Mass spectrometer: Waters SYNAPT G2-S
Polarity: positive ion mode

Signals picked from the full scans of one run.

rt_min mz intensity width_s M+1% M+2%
12.58 611.347 4.6e2 10 - -
12.58 796.598 4.5e2 16 - -
12.58 761.564 4.1e2 13 - -
12.58 720.544 3.9e2 7 - -
12.58 832.573 2.9e2 25 - -
12.60 929.642 4.8e2 26 - -
12.60 458.272 3.3e2 25 - -
12.60 809.561 3.2e2 7 - -
12.60 589.478 3.0e2 13 - -
12.60 269.246 2.9e2 10 - -
12.60 895.631 2.9e2 16 - -
12.60 946.719 2.9e2 17 - -
12.60 868.601 2.8e2 16 - -
12.63 689.609 4.6e2 9 - -
12.63 965.679 4.1e2 19 - -
12.63 597.329 4.1e2 29 - -
12.63 675.519 3.8e2 25 - -
12.63 657.562 3.2e2 14 - -
12.63 921.658 2.8e2 12 - -
12.66 165.990 4.6e2 64 - -
12.66 745.546 4.5e2 7 - -
12.66 743.511 4.5e2 14 - -
12.66 217.104 3.9e2 20 - -
12.66 425.209 3.4e2 11 - -
12.66 523.469 3.2e2 20 - -
12.66 843.575 3.1e2 19 - -
12.66 902.712 2.9e2 22 - -
12.66 734.535 2.8e2 19 - -
12.69 576.507 4.8e2 21 - -
12.69 273.220 4.8e2 21 - -
12.69 967.709 4.7e2 32 - -
12.69 767.516 3.6e2 22 - -
12.69 958.666 3.5e2 14 - -
12.69 625.301 3.5e2 16 - -
12.69 983.695 3.2e2 16 - -
12.69 858.585 3.1e2 13 - -
12.73 853.589 4.6e2 22 - -
12.73 643.310 4.4e2 43 - -
12.73 787.570 4.3e2 27 - -
12.73 133.063 4.3e2 36 - -
12.73 773.584 4.3e2 13 - -
12.73 78.999 4.1e2 56 - -
12.73 171.148 3.6e2 31 - -
12.73 760.568 3.5e2 28 - -
12.73 218.153 3.3e2 50 - -
12.78 512.411 4.3e2 21 - -
12.78 969.706 3.9e2 15 - -
12.78 165.076 3.8e2 25 - -
12.78 811.602 3.0e2 19 - -
12.82 503.373 4.8e2 13 - -
12.82 784.556 4.6e2 17 - -
12.82 702.546 4.4e2 25 - -
12.82 1023.677 3.6e2 13 - -
12.85 771.608 4.4e2 34 - -
12.85 102.954 4.3e2 40 - -
12.85 925.677 3.5e2 19 - -
12.85 144.982 3.1e2 15 - -
12.88 170.096 4.0e2 31 - -
12.88 108.056 3.6e2 13 - -
12.92 630.613 4.0e2 48 - -
12.92 88.004 3.9e2 62 - -
12.92 775.543 3.8e2 21 - -
12.92 956.649 3.6e2 11 - -
12.92 611.180 3.0e2 18 - -
12.95 745.586 4.8e2 29 - -
12.95 759.599 4.5e2 34 - -
12.95 968.694 4.3e2 24 - -
12.95 766.649 3.6e2 21 - -
13.01 691.488 4.6e2 33 - -
13.01 923.661 4.3e2 33 - -
13.01 735.521 3.6e2 31 - -
13.01 216.124 3.3e2 13 - -
13.04 857.583 4.7e2 39 - -
13.04 1005.682 4.3e2 32 - -
13.07 799.545 4.5e2 54 - -
13.07 740.597 4.3e2 25 - -
13.07 118.065 3.8e2 18 - -
13.07 283.262 3.2e2 40 - -
13.11 618.613 4.6e2 55 - -
13.11 154.117 4.0e2 32 - -
13.14 950.707 4.5e2 27 - -
13.14 911.722 3.7e2 25 - -
13.18 332.328 4.7e2 21 - -
13.18 693.530 4.7e2 13 - -
13.18 785.621 4.3e2 25 - -
13.18 505.385 4.1e2 48 - -
13.23 758.538 4.7e2 19 - -
13.23 165.077 4.7e2 32 - -
13.23 142.097 3.9e2 31 - -
13.27 971.724 4.8e2 31 - -
13.27 182.961 4.8e2 79 - -
13.27 178.132 4.5e2 44 - -
13.27 893.636 4.4e2 27 - -
13.30 152.081 4.4e2 52 - -
13.30 208.118 3.9e2 18 - -
13.30 729.501 3.5e2 29 - -
13.33 327.227 4.8e2 21 - -
13.33 764.635 4.7e2 29 - -
13.33 829.551 4.6e2 41 - -
13.33 874.610 4.3e2 21 - -
